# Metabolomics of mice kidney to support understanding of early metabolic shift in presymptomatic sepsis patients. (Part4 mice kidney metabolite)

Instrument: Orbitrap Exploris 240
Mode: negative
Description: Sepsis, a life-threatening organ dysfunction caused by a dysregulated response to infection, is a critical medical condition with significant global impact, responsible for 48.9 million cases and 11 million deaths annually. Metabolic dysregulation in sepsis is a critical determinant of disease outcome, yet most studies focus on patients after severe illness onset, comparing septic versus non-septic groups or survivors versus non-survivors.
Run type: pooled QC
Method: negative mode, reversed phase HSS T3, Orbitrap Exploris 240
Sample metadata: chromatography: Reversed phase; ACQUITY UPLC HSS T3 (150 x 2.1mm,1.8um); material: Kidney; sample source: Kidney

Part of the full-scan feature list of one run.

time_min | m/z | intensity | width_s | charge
8.80 | 625.223 | 5.0e5 | 5 | 1
8.81 | 411.305 | 5.0e7 | 3 | 1
8.81 | 457.311 | 4.3e7 | 3 | 1
8.81 | 823.618 | 1.4e7 | 3 | 1
8.81 | 525.298 | 4.9e6 | 3 | 1
8.81 | 447.282 | 4.7e6 | 3 | 1
8.81 | 474.301 | 4.4e6 | 3 | 1
8.81 | 845.600 | 4.1e6 | 3 | 1
8.81 | 479.293 | 3.2e6 | 5 | 1
8.81 | 68.996 | 2.4e6 | 7 | -
8.81 | 202.079 | 1.9e6 | 4 | 1
8.81 | 511.230 | 1.6e6 | 5 | 1
8.81 | 723.481 | 1.4e6 | 3 | 1
8.81 | 470.288 | 1.1e6 | 3 | 1
8.81 | 130.944 | 1.0e6 | 4 | -
8.81 | 859.595 | 8.8e5 | 3 | 1
8.81 | 543.257 | 7.0e5 | 3 | 1
8.81 | 923.543 | 6.9e5 | 3 | 1
8.81 | 552.234 | 6.3e5 | 3 | 1
8.81 | 91.514 | 6.2e5 | 3 | -
8.81 | 541.263 | 5.2e5 | 4 | 1
8.82 | 876.529 | 1.2e6 | 3 | 1
8.82 | 912.506 | 6.7e5 | 4 | 1
8.83 | 556.228 | 2.3e6 | 7 | 1
8.83 | 721.487 | 1.2e6 | 3 | -
8.83 | 540.234 | 9.0e5 | 5 | 1
8.83 | 536.170 | 8.9e5 | 5 | 1
8.84 | 309.174 | 6.3e6 | 3 | 1
8.84 | 546.199 | 9.1e5 | 4 | 1
8.84 | 299.919 | 5.9e5 | 8 | 1
8.85 | 100.934 | 3.1e6 | 9 | -
8.88 | 145.931 | 2.5e6 | 9 | -
8.94 | 532.020 | 2.5e6 | 4 | 1
8.94 | 521.991 | 9.9e5 | 4 | 1
8.95 | 311.169 | 3.9e6 | 6 | 1
9.05 | 353.200 | 1.9e6 | 3 | 1
9.08 | 436.132 | 8.0e5 | 4 | 1
9.08 | 446.161 | 7.6e5 | 4 | 1
9.09 | 68.996 | 1.6e6 | 14 | -
9.09 | 472.109 | 5.2e5 | 4 | 1
9.11 | 100.934 | 3.5e6 | 14 | -
9.17 | 421.227 | 3.8e6 | 4 | 1
9.18 | 397.227 | 9.9e5 | 4 | 1
9.24 | 100.934 | 5.9e6 | 5 | -
9.24 | 145.931 | 3.3e6 | 19 | -
9.24 | 200.859 | 5.9e5 | 3 | -
9.26 | 68.996 | 1.7e6 | 7 | -
9.27 | 441.253 | 7.2e5 | 4 | 1
9.27 | 398.072 | 5.1e5 | 4 | 1
9.41 | 293.179 | 1.5e6 | 4 | 1
9.43 | 325.184 | 4.4e6 | 7 | 1
9.45 | 145.931 | 2.7e6 | 23 | -
9.45 | 68.996 | 1.4e6 | 13 | -
9.68 | 100.934 | 3.0e6 | 14 | -
9.70 | 145.931 | 3.0e6 | 3 | -
9.88 | 145.931 | 2.8e6 | 7 | -
9.89 | 100.934 | 1.9e6 | 5 | -
9.94 | 100.934 | 2.9e6 | 19 | -
9.94 | 337.206 | 4.7e5 | 5 | 1
9.95 | 145.931 | 2.5e6 | 5 | -
9.99 | 606.039 | 4.9e5 | 3 | 1
10.02 | 339.200 | 1.8e6 | 7 | 1
10.04 | 68.996 | 1.4e6 | 17 | -
10.05 | 328.098 | 4.9e5 | 3 | 1
10.25 | 145.931 | 2.6e6 | 6 | -
10.28 | 68.996 | 1.3e6 | 12 | -
10.35 | 145.931 | 3.4e6 | 3 | -
10.41 | 145.931 | 4.0e6 | 9 | -
10.41 | 100.934 | 3.6e6 | 17 | -
10.42 | 125.873 | 1.4e6 | 117 | -
10.43 | 68.996 | 1.2e6 | 5 | -
10.62 | 145.931 | 4.3e6 | 8 | -
10.63 | 68.996 | 1.2e6 | 15 | -
10.70 | 100.934 | 4.8e6 | 26 | -
10.70 | 200.859 | 3.3e6 | 3 | -
10.70 | 352.853 | 1.4e6 | 3 | -
10.70 | 529.803 | 7.6e5 | 3 | -
10.84 | 125.873 | 1.4e6 | 3 | -
10.88 | 145.931 | 2.5e6 | 3 | -
10.96 | 145.931 | 2.8e6 | 8 | -
11.09 | 100.934 | 2.8e6 | 10 | -
11.35 | 145.931 | 3.4e6 | 19 | -
11.38 | 100.934 | 8.6e6 | 3 | -
11.38 | 144.923 | 2.9e6 | 3 | -
11.38 | 200.859 | 2.7e6 | 3 | -
11.38 | 101.934 | 9.2e5 | 3 | -
11.38 | 352.853 | 7.5e5 | 3 | -
11.38 | 115.921 | 5.2e5 | 3 | -
11.38 | 212.911 | 5.0e5 | 3 | -
11.43 | 100.934 | 3.2e6 | 10 | -
11.53 | 145.931 | 2.6e6 | 6 | -
11.53 | 68.996 | 1.3e6 | 70 | -
11.60 | 100.934 | 5.6e6 | 3 | -
11.60 | 145.931 | 3.7e6 | 7 | -
11.60 | 200.859 | 1.2e6 | 3 | -
11.60 | 352.853 | 8.0e5 | 3 | -
11.75 | 145.931 | 3.2e6 | 6 | -
11.78 | 100.934 | 1.7e7 | 3 | -
11.78 | 144.923 | 4.5e6 | 3 | -
11.78 | 200.859 | 4.4e6 | 3 | -
11.78 | 129.936 | 2.3e6 | 3 | 1
11.78 | 352.853 | 1.9e6 | 3 | -
11.78 | 101.934 | 1.9e6 | 3 | -
11.78 | 529.803 | 8.4e5 | 3 | -
11.78 | 98.939 | 8.2e5 | 3 | -
11.78 | 101.941 | 6.8e5 | 68 | 1
11.78 | 183.856 | 5.9e5 | 3 | -
11.78 | 420.841 | 5.3e5 | 3 | -
11.78 | 338.874 | 5.1e5 | 3 | -
11.78 | 145.924 | 5.0e5 | 3 | -
11.78 | 116.929 | 4.9e5 | 3 | -
11.78 | 212.911 | 4.8e5 | 3 | -
11.93 | 100.934 | 4.3e6 | 12 | -
11.93 | 145.931 | 3.1e6 | 16 | -
11.93 | 200.859 | 8.6e5 | 3 | -
11.99 | 68.996 | 1.2e6 | 20 | -
12.18 | 145.931 | 2.8e6 | 7 | -
12.18 | 200.859 | 5.4e5 | 3 | -
12.27 | 145.931 | 2.7e6 | 4 | -
12.35 | 68.996 | 1.2e6 | 34 | -
12.42 | 145.931 | 2.5e6 | 10 | -
12.53 | 145.931 | 2.8e6 | 5 | -
12.66 | 145.931 | 3.7e6 | 6 | -
12.66 | 352.853 | 7.5e5 | 3 | -
12.66 | 529.802 | 5.7e5 | 3 | -
12.73 | 200.859 | 5.2e5 | 7 | -
12.82 | 100.934 | 5.1e6 | 30 | -
12.82 | 145.931 | 3.4e6 | 16 | -
12.82 | 200.859 | 8.9e5 | 3 | -
12.82 | 352.853 | 7.8e5 | 3 | -
13.01 | 145.931 | 3.1e6 | 5 | -
13.01 | 200.859 | 6.7e5 | 3 | -
13.03 | 68.996 | 1.2e6 | 27 | -
13.19 | 145.931 | 3.1e6 | 10 | -
13.19 | 125.873 | 1.5e6 | 155 | -
13.29 | 100.934 | 5.0e6 | 31 | -
13.29 | 145.931 | 4.2e6 | 5 | -
13.29 | 200.859 | 1.9e6 | 3 | -
13.29 | 352.853 | 1.1e6 | 3 | -
13.29 | 529.803 | 6.7e5 | 3 | -
13.33 | 68.996 | 1.2e6 | 12 | -
13.43 | 145.931 | 3.1e6 | 10 | -
13.53 | 145.931 | 3.0e6 | 5 | -
13.71 | 145.931 | 2.9e6 | 14 | -
13.85 | 145.931 | 2.9e6 | 9 | -
13.99 | 145.931 | 2.7e6 | 4 | -
14.12 | 145.931 | 2.8e6 | 9 | -
14.19 | 145.931 | 2.7e6 | 3 | -
14.43 | 412.192 | 1.3e6 | 12 | 1
14.47 | 68.996 | 1.5e6 | 66 | -
14.58 | 145.931 | 4.0e6 | 26 | -
14.58 | 529.802 | 4.8e5 | 3 | -
14.66 | 145.931 | 3.8e6 | 6 | -
14.66 | 125.873 | 1.5e6 | 76 | -
14.75 | 68.996 | 1.2e6 | 8 | -
14.78 | 145.931 | 3.0e6 | 7 | -
